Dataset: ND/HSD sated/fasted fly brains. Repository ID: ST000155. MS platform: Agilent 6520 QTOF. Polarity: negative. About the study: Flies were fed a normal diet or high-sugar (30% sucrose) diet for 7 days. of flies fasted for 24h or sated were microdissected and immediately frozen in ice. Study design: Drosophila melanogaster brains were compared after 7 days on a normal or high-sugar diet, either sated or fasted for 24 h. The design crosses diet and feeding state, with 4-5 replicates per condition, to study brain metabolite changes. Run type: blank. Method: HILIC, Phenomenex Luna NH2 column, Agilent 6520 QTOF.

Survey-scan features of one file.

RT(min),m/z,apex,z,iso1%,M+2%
26.59,614.784,8.8e2,-,-,-
26.59,272.883,8.6e2,-,-,-
26.60,285.047,9.3e2,-,-,-
26.60,762.771,5.9e2,-,-,-
26.60,291.089,5.2e2,-,-,-
26.60,175.956,5.2e2,-,-,-
26.62,537.807,9.5e2,-,-,-
26.62,968.000,8.2e2,-,-,-
26.62,432.933,7.6e2,-,-,-
26.62,340.895,5.3e2,-,-,-
26.64,1062.018,1.1e3,-,-,-
26.64,983.999,8.8e2,-,-,-
26.64,807.993,6.6e2,-,-,-
26.64,141.018,6.2e2,-,-,-
26.64,605.995,6.1e2,-,-,-
26.64,794.010,5.9e2,-,-,-
26.64,1031.980,5.8e2,-,-,-
26.64,706.996,5.4e2,-,-,-
26.64,417.870,5.2e2,-,-,-
26.64,813.748,5.2e2,-,-,-
26.65,672.754,6.3e2,-,-,-
26.65,735.766,5.9e2,-,-,-
26.67,196.908,1.1e3,-,-,-
26.67,837.747,5.9e2,-,-,-
26.67,319.890,5.3e2,-,-,-
26.69,674.794,5.6e2,-,-,-
26.70,276.930,1.1e3,-,-,-
26.70,176.933,1.1e3,-,-,-
26.70,317.896,7.5e2,-,-,-
26.70,177.041,6.1e2,-,-,-
26.74,1034.983,7.9e2,-,-,-
26.74,198.957,6.7e2,-,-,-
26.75,332.895,7.8e2,-,-,-
26.75,672.752,7.7e2,-,-,-
26.75,551.819,6.6e2,-,-,-
26.75,863.744,5.6e2,-,-,-
26.75,208.074,5.4e2,-,-,-
26.80,255.238,6.9e2,-,-,-
26.82,735.771,6.3e2,-,-,-
26.82,733.775,5.1e2,-,-,-
